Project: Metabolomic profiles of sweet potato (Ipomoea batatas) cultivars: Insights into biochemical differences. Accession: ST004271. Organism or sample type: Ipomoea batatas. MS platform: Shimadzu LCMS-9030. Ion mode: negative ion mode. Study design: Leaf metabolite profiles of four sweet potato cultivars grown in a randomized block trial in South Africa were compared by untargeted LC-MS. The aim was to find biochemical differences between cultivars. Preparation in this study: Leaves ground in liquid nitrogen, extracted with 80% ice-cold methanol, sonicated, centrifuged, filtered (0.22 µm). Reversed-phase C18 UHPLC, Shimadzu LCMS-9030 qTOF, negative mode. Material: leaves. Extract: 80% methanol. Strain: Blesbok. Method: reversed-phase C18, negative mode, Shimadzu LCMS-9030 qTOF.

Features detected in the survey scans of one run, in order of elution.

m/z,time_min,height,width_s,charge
585.274,4.78,1.1e3,5,1
547.311,4.78,9.0e2,7,-
537.284,4.79,1.6e3,4,-
629.227,4.79,9.6e2,6,-
785.384,4.79,1.9e3,6,-
609.259,4.80,1.6e3,8,-
571.401,4.81,1.5e3,5,-
776.357,4.81,9.8e2,5,-
490.275,4.81,3.8e3,5,-
516.724,4.81,2.1e3,6,2
619.264,4.81,1.4e3,6,2
643.277,4.81,1.3e3,6,-
777.353,4.81,1.1e3,5,-
448.265,4.81,9.2e2,6,-
495.250,4.81,1.6e3,4,-
775.355,4.82,2.1e3,5,-
786.386,4.82,1.1e3,5,-
495.225,4.82,9.2e2,6,-
491.278,4.82,1.1e3,5,-
429.250,4.82,9.7e2,6,-
607.246,4.82,9.7e2,7,-
223.134,4.82,9.7e2,5,-
447.261,4.83,2.9e3,6,-
522.248,4.83,2.2e3,6,-
555.244,4.83,1.5e3,6,-
453.214,4.83,1.1e3,6,-
516.223,4.84,3.7e3,6,-
597.249,4.84,1.0e3,8,-
285.207,4.84,1.1e3,6,-
813.415,4.85,1.1e3,7,-
538.236,4.85,3.6e3,5,-
583.281,4.86,2.1e3,4,-
515.284,4.86,1.8e3,7,-
239.129,4.86,1.9e3,4,-
545.298,4.86,1.3e3,11,-
610.301,4.86,9.7e2,6,-
591.303,4.87,2.7e3,11,1
287.223,4.87,2.7e3,5,1
539.243,4.87,1.1e3,2,-
551.214,4.87,1.1e3,5,-
362.167,4.87,9.5e2,2,-
602.357,4.87,9.4e2,4,-
598.282,4.88,2.6e3,5,1
538.737,4.88,1.8e3,6,-
329.153,4.88,9.2e2,3,-
590.291,4.88,1.2e3,7,-
351.134,4.88,9.4e2,5,-
236.106,4.88,2.7e3,5,1
579.259,4.89,2.3e3,12,-
749.341,4.89,9.2e2,7,-
361.164,4.89,3.2e3,6,-
223.110,4.89,1.4e3,6,-
915.447,4.89,1.4e3,6,-
221.155,4.89,1.4e3,5,-
539.237,4.89,1.2e3,1,-
589.288,4.90,2.6e3,12,-
442.191,4.92,2.9e3,7,-
604.259,4.92,1.1e3,8,-
515.256,4.94,1.2e3,1,-
443.194,4.94,9.9e2,7,-
651.428,4.94,9.3e2,3,-
417.193,4.96,3.2e3,6,-
341.234,4.96,1.4e3,11,-
727.378,4.97,1.5e3,5,-
311.187,4.97,9.5e2,5,-
418.196,4.98,1.1e3,5,-
194.082,4.98,1.2e3,5,-
553.227,5.00,1.4e3,6,-
479.205,5.01,1.1e3,8,-
309.207,5.01,1.2e3,5,-
447.260,5.02,2.8e3,6,1
650.292,5.02,2.5e3,6,1
841.410,5.02,9.4e2,5,-
813.414,5.02,3.0e3,6,-
466.191,5.02,1.5e3,7,-
727.244,5.03,9.9e2,5,-
739.260,5.04,9.2e2,8,-
814.418,5.04,1.4e3,6,-
727.333,5.06,1.2e3,13,-
445.245,5.07,3.3e3,8,1
307.191,5.07,1.0e3,5,-
519.252,5.07,9.1e2,6,-
841.410,5.11,9.9e2,6,-
435.216,5.13,9.9e2,10,-
603.282,5.14,9.3e2,7,-
585.260,5.15,1.2e3,5,-
737.362,5.16,2.9e3,12,-
691.356,5.16,1.5e3,11,1
449.175,5.16,1.2e3,6,-
738.365,5.17,1.5e3,11,-
459.204,5.18,1.0e3,6,-
859.420,5.19,1.5e3,7,-
477.223,5.19,1.0e3,6,-
251.165,5.20,1.2e3,6,-
765.355,5.21,2.4e3,6,-
403.177,5.21,1.3e3,5,-
766.358,5.22,1.1e3,5,-
697.507,5.23,9.4e2,4,-
903.446,5.24,1.3e3,5,1
523.291,5.26,3.1e3,6,1
695.351,5.26,1.7e3,7,1
561.209,5.26,1.9e3,8,-
549.105,5.27,3.5e3,6,1
305.176,5.28,1.9e3,5,1
565.279,5.29,3.0e3,11,1
647.272,5.30,2.5e3,5,1
654.446,5.30,1.0e3,4,-
567.278,5.30,1.1e3,11,-
653.443,5.31,2.2e3,5,-
591.249,5.31,9.6e2,11,-
603.282,5.31,1.3e3,7,-
663.471,5.31,1.0e3,5,-
468.207,5.32,3.5e3,7,-
749.418,5.32,1.1e3,6,-
469.211,5.33,1.3e3,5,-
253.103,5.33,1.2e3,10,-
573.329,5.33,1.2e3,9,-
873.436,5.35,1.5e3,6,1
530.238,5.35,9.1e2,6,-
431.185,5.37,1.0e3,5,-
354.227,5.40,1.2e3,6,-
529.303,5.41,1.7e3,13,-
287.243,5.41,1.1e3,5,-
377.195,5.43,1.6e3,6,-
573.290,5.43,1.3e3,7,-
469.245,5.44,1.1e3,11,-
470.223,5.45,1.3e3,7,-
479.265,5.45,1.2e3,2,-
470.226,5.46,1.4e3,3,-
469.221,5.47,1.6e3,6,-
471.236,5.49,1.1e3,2,-
360.276,5.50,1.5e3,5,-
387.287,5.51,9.5e2,6,-
505.282,5.52,2.8e3,11,1
325.202,5.54,2.0e3,6,-
430.253,5.54,1.1e3,5,-
537.308,5.54,1.1e3,12,-
507.297,5.55,1.4e3,5,-
537.233,5.55,1.2e3,6,-
573.280,5.55,9.1e2,2,-
631.278,5.56,9.1e2,6,-
472.264,5.56,2.5e3,7,1
429.250,5.57,3.5e3,10,-
569.170,5.58,9.4e2,6,-
447.135,5.60,2.7e3,7,-
797.419,5.62,3.8e3,5,-
798.423,5.63,1.6e3,6,-
277.181,5.63,1.1e3,4,-
360.276,5.67,1.2e3,5,-
629.227,5.68,1.4e3,4,-
717.293,5.68,1.3e3,10,1
233.155,5.70,1.6e3,6,-
311.223,5.70,1.3e3,5,-
291.197,5.72,2.7e3,6,1
588.291,5.74,1.2e3,4,-
693.335,5.74,2.1e3,5,1
587.287,5.75,2.5e3,6,-
221.155,5.77,1.3e3,4,-
463.271,5.78,1.2e3,6,-
433.259,5.80,2.9e3,6,1
432.248,5.80,2.1e3,5,-
725.398,5.83,1.3e3,6,-
531.282,5.88,2.2e3,5,-
707.351,5.90,2.8e3,6,-
708.355,5.91,1.3e3,4,-
315.254,5.91,1.6e3,5,-
341.179,5.91,9.3e2,6,-
277.145,5.92,9.1e2,5,-
269.131,5.92,1.2e3,7,-
353.179,5.93,9.8e2,14,-
709.322,5.94,1.0e3,4,-
695.351,5.94,1.6e3,5,1
461.232,6.00,1.8e3,14,-
742.151,6.00,9.2e2,4,-
362.203,6.00,9.6e2,6,-
126.905,6.01,1.9e3,110,-
741.148,6.01,2.1e3,5,-
275.202,6.01,1.0e3,2,-
393.138,6.02,1.2e3,5,-
429.188,6.02,1.2e3,5,-
549.238,6.02,1.3e3,9,-
707.351,6.04,3.4e3,5,1
291.197,6.05,2.2e3,7,-
673.346,6.05,1.3e3,6,-
709.322,6.05,1.2e3,5,-
883.421,6.06,1.4e3,12,-
625.234,6.06,1.1e3,4,-
529.248,6.07,1.7e3,5,-
462.258,6.07,3.1e3,6,-
695.352,6.08,1.7e3,6,-
593.208,6.08,1.2e3,6,-
250.145,6.09,2.5e3,5,-
575.309,6.09,1.4e3,6,-
531.257,6.09,9.3e2,3,-
315.254,6.10,1.6e3,5,-
673.217,6.10,1.4e3,6,-
627.211,6.11,2.4e3,6,1
720.225,6.11,2.0e3,5,1
341.180,6.13,9.0e2,5,-
263.165,6.14,1.3e3,3,-
